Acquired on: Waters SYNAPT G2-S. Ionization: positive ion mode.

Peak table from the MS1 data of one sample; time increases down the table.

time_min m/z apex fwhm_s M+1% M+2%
4.13 496.876 6.2e3 131 - -
4.13 562.915 6.2e3 119 - -
4.13 427.283 3.2e3 235 - -
4.13 639.945 2.3e3 55 - -
4.13 661.485 2.3e3 37 - -
4.13 509.324 2.2e3 66 - -
4.13 161.132 2.0e3 20 - -
4.18 572.431 8.7e3 184 - -
4.18 682.998 5.8e3 157 - -
4.18 705.011 5.4e3 148 43 -
4.18 433.331 4.2e3 203 - -
4.18 594.946 3.6e3 151 - -
4.18 447.346 3.2e3 177 - -
4.18 385.234 3.0e3 264 - -
4.18 493.349 2.5e3 96 - -
4.23 505.388 9.6e3 130 - -
4.23 702.500 8.8e3 32 - -
4.23 673.485 4.6e3 78 - -
4.23 740.463 3.9e3 119 - -
4.23 596.509 3.7e3 145 - -
4.23 741.460 3.4e3 344 - -
4.23 626.422 3.0e3 206 - -
4.23 656.529 2.5e3 124 - -
4.28 431.241 5.1e3 305 - -
4.28 415.272 4.7e3 296 - -
4.28 483.877 2.8e3 113 - -
4.28 477.303 2.5e3 131 - -
4.28 706.486 2.3e3 111 - -
4.28 617.932 2.0e3 17 - -
4.28 327.078 1.9e3 67 - -
4.28 513.322 1.8e3 40 - -
4.33 774.564 8.1e3 17 - -
4.33 663.454 2.2e3 107 - -
4.41 472.288 3.5e3 203 - -
4.41 572.932 2.6e3 107 - -
4.41 697.933 2.5e3 350 - -
4.41 344.227 1.9e3 23 - -
4.46 458.274 1.3e4 200 - -
4.46 604.409 3.0e3 236 - -
4.46 195.149 2.4e3 318 - -
